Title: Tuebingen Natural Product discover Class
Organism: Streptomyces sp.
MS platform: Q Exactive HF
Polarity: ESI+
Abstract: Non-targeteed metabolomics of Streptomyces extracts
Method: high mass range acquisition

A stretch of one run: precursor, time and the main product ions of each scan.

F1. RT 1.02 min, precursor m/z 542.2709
mass/charge, Int.
69.034, 72
101.133, 75
103.030, 60
132.102, 229
163.088, 71
176.128, 766
191.081, 155
216.229, 63
219.046, 190
219.075, 999
237.087, 583
303.153, 68
303.348, 90

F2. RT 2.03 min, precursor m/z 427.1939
mass/charge, Int.
69.076, 70
71.947, 60
185.078, 168
219.078, 320
303.343, 85
356.308, 65
427.193, 999

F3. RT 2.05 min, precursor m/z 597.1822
mass/charge, Int.
99.966, 28
135.863, 32
303.332, 64
343.076, 999
353.062, 155
371.074, 55
469.006, 32
569.185, 105

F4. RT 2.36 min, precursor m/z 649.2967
mass/charge, Int.
66.952, 35
76.063, 37
97.065, 44
111.044, 81
147.091, 356
219.066, 125
219.092, 118
277.155, 336
336.890, 45
407.218, 127
460.372, 39
499.857, 41
517.167, 63
517.254, 999
567.637, 47
649.289, 87

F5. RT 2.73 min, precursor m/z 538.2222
mass/charge, Int.
131.176, 40
180.842, 38
219.067, 96
219.093, 151
241.052, 50
253.053, 47
257.046, 148
269.079, 51
271.062, 160
279.066, 99
293.922, 44
297.078, 999
303.319, 63
315.088, 767
516.255, 40
516.358, 37

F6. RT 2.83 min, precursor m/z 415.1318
mass/charge, Int.
57.070, 131
74.097, 999
119.085, 71
164.016, 28
165.024, 23
219.036, 43
219.062, 34
269.025, 23
269.068, 91
283.006, 129
286.052, 28
300.032, 151
303.314, 22
342.043, 725
342.091, 31
354.042, 46

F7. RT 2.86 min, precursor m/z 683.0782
mass/charge, Int.
164.016, 29
165.024, 30
219.038, 66
269.067, 70
283.006, 164
286.052, 27
297.022, 25
300.032, 207
342.043, 999

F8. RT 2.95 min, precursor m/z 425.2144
mass/charge, Int.
125.021, 108
132.054, 27
147.078, 53
161.057, 22
189.088, 24
191.068, 43
207.099, 96
209.078, 999
218.964, 72
231.136, 62
245.115, 279
259.130, 34
277.141, 213
293.135, 153
303.326, 27
313.177, 32
329.209, 60
331.185, 30
375.177, 40
391.209, 39
393.188, 206
425.212, 48

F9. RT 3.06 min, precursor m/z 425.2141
mass/charge, Int.
151.072, 94
181.083, 87
191.067, 999
208.105, 93
209.078, 183
223.130, 662
225.111, 56
233.113, 114
249.110, 85
249.146, 67
251.125, 100
263.124, 86
291.116, 59
293.136, 182
303.334, 65
321.166, 61
359.180, 76
361.161, 100
373.198, 78
375.176, 136
391.207, 75
393.188, 661

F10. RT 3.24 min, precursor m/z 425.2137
mass/charge, Int.
125.021, 147
165.052, 40
179.067, 31
209.078, 77
245.114, 33
249.146, 164
263.125, 477
267.122, 45
277.140, 100
281.687, 23
293.098, 34
293.135, 999
293.167, 24
295.151, 154
303.320, 41
306.177, 24
347.219, 30
375.128, 24
375.175, 98
391.207, 93
393.187, 362
425.214, 74

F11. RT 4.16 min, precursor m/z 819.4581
mass/charge, Int.
125.916, 55
126.008, 63
139.123, 60
190.196, 58
218.980, 57
218.996, 193
219.021, 183
303.318, 68
311.389, 59
393.184, 61
491.219, 119
562.253, 88
633.293, 77
677.383, 341
748.417, 284
819.457, 999

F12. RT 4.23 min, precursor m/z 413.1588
mass/charge, Int.
58.066, 26
69.071, 62
72.935, 29
74.097, 40
97.065, 49
98.060, 47
115.076, 69
126.055, 46
132.101, 38
176.128, 35
218.990, 81
219.017, 89
267.065, 25
284.069, 153
299.052, 50
299.091, 999
303.311, 30
320.065, 29
334.083, 92
335.090, 124
349.107, 38

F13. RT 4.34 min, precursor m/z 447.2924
mass/charge, Int.
123.081, 34
132.101, 55
133.065, 999
165.103, 41
167.826, 29
176.128, 63
193.097, 293
194.100, 42
219.009, 201
233.923, 29
303.319, 53
334.084, 144
349.107, 95
350.111, 43
401.170, 37
447.292, 559

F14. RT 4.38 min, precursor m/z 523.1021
mass/charge, Int.
137.023, 150
153.018, 67
303.328, 75
357.076, 125
371.091, 43
373.069, 184
463.081, 45
505.090, 85
523.101, 999

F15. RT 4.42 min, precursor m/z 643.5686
mass/charge, Int.
58.066, 94
91.055, 290
212.237, 184
304.299, 999

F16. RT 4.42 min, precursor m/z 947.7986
mass/charge, Int.
91.055, 299
212.237, 187
304.299, 999

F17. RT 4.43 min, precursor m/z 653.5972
mass/charge, Int.
58.066, 117
91.055, 325
212.237, 207
304.299, 999

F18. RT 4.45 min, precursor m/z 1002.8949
mass/charge, Int.
91.054, 186
205.168, 27
212.236, 134
303.338, 135
304.299, 999
307.290, 29
385.305, 40
560.286, 36
769.383, 40
776.121, 32

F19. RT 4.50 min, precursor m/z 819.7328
mass/charge, Int.
58.066, 85
62.952, 38
77.108, 37
91.055, 247
212.238, 166
303.344, 74
304.299, 999

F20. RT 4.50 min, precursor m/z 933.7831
mass/charge, Int.
91.055, 269
212.237, 171
218.994, 109
303.328, 33
304.299, 999
473.204, 23
536.168, 20

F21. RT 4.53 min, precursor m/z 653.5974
mass/charge, Int.
58.066, 112
91.055, 307
212.237, 194
304.299, 999

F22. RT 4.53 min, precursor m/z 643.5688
mass/charge, Int.
58.066, 109
91.055, 297
212.237, 190
304.300, 999

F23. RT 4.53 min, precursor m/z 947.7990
mass/charge, Int.
91.055, 262
212.237, 182
304.299, 999

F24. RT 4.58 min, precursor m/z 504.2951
mass/charge, Int.
57.071, 128
74.097, 999
76.998, 38
133.064, 237
209.239, 43
219.253, 211
310.387, 49
353.993, 52

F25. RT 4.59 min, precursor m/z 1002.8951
mass/charge, Int.
91.055, 163
200.895, 32
212.236, 125
304.260, 66
304.299, 999
761.522, 35

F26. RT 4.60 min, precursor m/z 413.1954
mass/charge, Int.
113.060, 55
133.065, 999
218.999, 298
228.159, 95
253.008, 52
303.326, 109
353.405, 48

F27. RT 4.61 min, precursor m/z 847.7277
mass/charge, Int.
73.982, 35
91.055, 303
169.917, 50
212.236, 141
303.321, 74
304.300, 999
305.672, 37
309.207, 34
582.039, 42
646.963, 43
759.071, 35

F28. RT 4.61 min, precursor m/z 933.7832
mass/charge, Int.
91.055, 289
212.237, 206
219.006, 86
302.855, 29
303.334, 28
304.299, 999
809.500, 23

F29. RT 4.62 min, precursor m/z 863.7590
mass/charge, Int.
91.055, 238
212.238, 185
219.003, 127
303.327, 45
304.300, 999
647.156, 29

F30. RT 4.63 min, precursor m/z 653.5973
mass/charge, Int.
58.066, 110
91.055, 315
212.237, 193
304.299, 999

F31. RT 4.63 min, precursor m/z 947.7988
mass/charge, Int.
91.055, 303
212.237, 195
304.299, 999

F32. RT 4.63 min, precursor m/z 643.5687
mass/charge, Int.
58.066, 113
91.055, 295
212.237, 210
218.996, 29
304.299, 999

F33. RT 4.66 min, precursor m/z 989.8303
mass/charge, Int.
91.055, 288
165.050, 23
212.237, 177
303.345, 44
304.299, 999
314.359, 24
425.072, 27

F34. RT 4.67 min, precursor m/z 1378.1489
mass/charge, Int.
212.237, 115
213.240, 25
303.333, 27
304.299, 999
305.303, 345

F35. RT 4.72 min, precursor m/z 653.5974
mass/charge, Int.
58.066, 117
91.055, 319
212.237, 208
304.299, 999

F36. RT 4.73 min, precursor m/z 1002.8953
mass/charge, Int.
91.055, 228
212.238, 131
218.975, 98
219.000, 44
303.317, 42
304.299, 999
499.712, 28
518.565, 28
699.066, 26

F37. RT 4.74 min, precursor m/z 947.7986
mass/charge, Int.
91.055, 287
212.237, 177
304.299, 999

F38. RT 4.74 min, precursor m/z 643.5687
mass/charge, Int.
58.066, 103
91.055, 280
212.237, 179
304.299, 999

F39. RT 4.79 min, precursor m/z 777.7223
mass/charge, Int.
58.066, 107
91.055, 272
212.237, 185
304.299, 999

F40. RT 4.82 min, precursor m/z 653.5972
mass/charge, Int.
58.066, 119
91.055, 330
212.237, 202
304.299, 999

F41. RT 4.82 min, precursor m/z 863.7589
mass/charge, Int.
91.055, 267
212.237, 194
303.321, 34
304.299, 999

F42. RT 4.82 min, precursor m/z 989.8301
mass/charge, Int.
91.055, 322
212.237, 184
218.965, 29
218.992, 47
304.299, 999

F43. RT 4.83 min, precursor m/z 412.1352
mass/charge, Int.
69.070, 221
86.006, 22
129.012, 59
132.011, 34
154.068, 40
200.074, 46
213.069, 999
214.053, 634
225.069, 22
281.131, 391
394.124, 29
412.135, 131

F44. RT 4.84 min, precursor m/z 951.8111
mass/charge, Int.
91.055, 268
212.237, 185
304.299, 999

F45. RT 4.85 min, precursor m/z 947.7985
mass/charge, Int.
91.055, 293
212.237, 183
304.299, 999

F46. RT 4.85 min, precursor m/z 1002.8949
mass/charge, Int.
91.055, 174
109.151, 24
145.866, 28
163.094, 26
172.175, 31
212.237, 118
218.979, 182
283.921, 29
304.300, 999

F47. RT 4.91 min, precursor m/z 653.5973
mass/charge, Int.
58.066, 117
91.055, 318
212.237, 196
304.299, 999

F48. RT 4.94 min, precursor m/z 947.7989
mass/charge, Int.
91.055, 286
212.237, 186
304.299, 999

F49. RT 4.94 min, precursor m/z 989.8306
mass/charge, Int.
91.055, 286
212.237, 170
218.995, 36
304.299, 999

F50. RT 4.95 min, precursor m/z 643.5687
mass/charge, Int.
58.066, 116
91.055, 296
212.237, 183
304.299, 999

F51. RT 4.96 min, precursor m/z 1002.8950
mass/charge, Int.
91.055, 220
125.049, 22
212.238, 115
227.805, 23
303.317, 59
303.352, 30
304.300, 999
608.712, 24

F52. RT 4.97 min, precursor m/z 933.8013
mass/charge, Int.
91.055, 243
212.237, 166
218.982, 47
304.299, 999

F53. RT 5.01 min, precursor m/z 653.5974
mass/charge, Int.
58.066, 109
91.055, 308
212.237, 201
304.299, 999

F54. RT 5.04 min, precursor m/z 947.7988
mass/charge, Int.
91.055, 290
212.237, 183
304.299, 999

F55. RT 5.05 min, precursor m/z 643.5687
mass/charge, Int.
58.066, 106
91.055, 335
212.237, 216
304.299, 999

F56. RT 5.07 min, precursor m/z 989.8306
mass/charge, Int.
91.055, 272
212.237, 190
218.976, 27
304.299, 999

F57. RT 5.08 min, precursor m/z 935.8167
mass/charge, Int.
91.055, 286
108.952, 25
184.056, 22
212.237, 172
218.967, 112
218.992, 51
303.328, 48
304.299, 999
305.304, 87
535.702, 27

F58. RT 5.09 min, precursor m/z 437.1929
mass/charge, Int.
70.065, 127
72.081, 39
81.062, 43
94.874, 38
112.087, 69
113.906, 40
115.087, 36
116.070, 85
158.092, 127
175.119, 49
226.744, 41
303.120, 95
303.332, 117
420.327, 35
437.193, 999

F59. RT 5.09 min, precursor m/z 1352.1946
mass/charge, Int.
212.237, 115
213.240, 27
218.968, 29
304.299, 999
305.302, 310

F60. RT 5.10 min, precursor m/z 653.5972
mass/charge, Int.
58.066, 127
91.055, 338
212.237, 196
304.299, 999

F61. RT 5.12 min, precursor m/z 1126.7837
mass/charge, Int.
91.055, 242
212.237, 165
303.309, 34
303.349, 38
304.300, 999
359.070, 20

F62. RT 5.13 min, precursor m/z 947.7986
mass/charge, Int.
91.055, 298
212.237, 200
304.299, 999

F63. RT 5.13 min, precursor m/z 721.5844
mass/charge, Int.
58.066, 95
61.976, 32
91.055, 299
108.990, 37
174.196, 35
212.237, 168
218.964, 133
218.989, 88
304.299, 999
506.437, 41
